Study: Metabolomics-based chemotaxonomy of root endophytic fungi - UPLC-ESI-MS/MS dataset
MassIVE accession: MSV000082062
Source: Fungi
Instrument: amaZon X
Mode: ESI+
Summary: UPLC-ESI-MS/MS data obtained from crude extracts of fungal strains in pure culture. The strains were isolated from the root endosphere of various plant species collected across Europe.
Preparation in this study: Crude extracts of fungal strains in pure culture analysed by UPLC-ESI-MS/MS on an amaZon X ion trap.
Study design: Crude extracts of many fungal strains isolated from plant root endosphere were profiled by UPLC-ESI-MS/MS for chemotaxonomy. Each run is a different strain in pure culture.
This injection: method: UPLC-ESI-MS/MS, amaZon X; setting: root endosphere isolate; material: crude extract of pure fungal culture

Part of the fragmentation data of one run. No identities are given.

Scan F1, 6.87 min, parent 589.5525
1) 181.132 : 11
2) 209.093 : 26
3) 268.141 : 11
4) 293.148 : 6
5) 294.089 : 9
6) 322.132 : 100
7) 323.122 : 16
8) 381.183 : 22
9) 393.148 : 63
10) 394.113 : 9
11) 476.168 : 5
12) 570.928 : 4

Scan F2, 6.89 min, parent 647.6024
1) 500.320 : 6
2) 557.282 : 27
3) 558.360 : 10
4) 575.250 : 7
5) 583.292 : 5
6) 585.234 : 22
7) 601.313 : 16
8) 602.299 : 7
9) 603.259 : 100
10) 604.228 : 33
11) 605.299 : 6
12) 611.216 : 7
13) 619.255 : 12
14) 620.385 : 6
15) 629.249 : 73
16) 630.203 : 27
17) 631.211 : 8

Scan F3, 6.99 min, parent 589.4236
1) 181.131 : 8
2) 209.102 : 26
3) 268.102 : 14
4) 322.150 : 100
5) 323.168 : 17
6) 381.204 : 17
7) 393.159 : 89
8) 394.191 : 9
9) 509.940 : 15
10) 510.955 : 8
11) 511.940 : 19
12) 525.957 : 8
13) 527.912 : 11
14) 537.908 : 12
15) 541.922 : 18
16) 556.977 : 9
17) 569.968 : 11
18) 571.031 : 11

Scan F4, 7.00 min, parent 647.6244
1) 500.214 : 8
2) 501.220 : 6
3) 506.221 : 4
4) 534.174 : 5
5) 557.246 : 24
6) 558.237 : 9
7) 575.305 : 10
8) 585.242 : 22
9) 586.174 : 6
10) 601.256 : 16
11) 602.244 : 6
12) 603.244 : 100
13) 604.266 : 31
14) 611.248 : 8
15) 619.295 : 14
16) 620.223 : 5
17) 629.283 : 96
18) 630.283 : 24

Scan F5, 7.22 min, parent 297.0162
1) 109.134 : 28
2) 125.078 : 16
3) 137.087 : 16
4) 149.073 : 15
5) 153.083 : 24
6) 155.061 : 24
7) 161.102 : 12
8) 167.066 : 16
9) 179.075 : 15
10) 180.015 : 78
11) 189.081 : 31
12) 193.015 : 46
13) 207.089 : 34
14) 217.120 : 25
15) 245.082 : 21
16) 263.104 : 72
17) 279.179 : 52
18) 280.020 : 100

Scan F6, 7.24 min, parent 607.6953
1) 393.169 : 4
2) 480.902 : 13
3) 589.225 : 100
4) 590.229 : 31

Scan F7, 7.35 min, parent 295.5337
1) 124.965 : 30
2) 137.118 : 29
3) 147.136 : 25
4) 149.077 : 43
5) 151.034 : 28
6) 153.045 : 51
7) 155.064 : 35
8) 161.088 : 32
9) 163.075 : 26
10) 167.050 : 63
11) 174.997 : 20
12) 189.068 : 44
13) 193.021 : 100
14) 207.060 : 93
15) 217.131 : 79
16) 245.071 : 37
17) 263.133 : 89
18) 277.141 : 26

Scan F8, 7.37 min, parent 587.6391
1) 287.014 : 6
2) 509.003 : 6
3) 511.018 : 8
4) 525.002 : 5
5) 527.014 : 6
6) 528.005 : 5
7) 530.960 : 46
8) 540.970 : 9
9) 554.993 : 100
10) 555.927 : 31
11) 556.958 : 43
12) 568.919 : 7
13) 570.945 : 9

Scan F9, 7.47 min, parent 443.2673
1) 294.144 : 25
2) 295.161 : 9
3) 312.160 : 100
4) 313.157 : 17
5) 425.184 : 23

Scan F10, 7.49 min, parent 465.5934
1) 207.069 : 6
2) 281.071 : 19
3) 306.149 : 6
4) 334.175 : 13
5) 352.167 : 100
6) 353.154 : 16
7) 426.114 : 20
8) 447.264 : 7

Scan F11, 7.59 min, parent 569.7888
1) 353.170 : 10
2) 509.214 : 100
3) 510.264 : 30
4) 511.238 : 8

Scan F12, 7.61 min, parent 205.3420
1) 107.078 : 11
2) 109.121 : 33
3) 121.128 : 32
4) 123.117 : 20
5) 135.081 : 36
6) 147.165 : 4
7) 149.059 : 100
8) 163.128 : 33
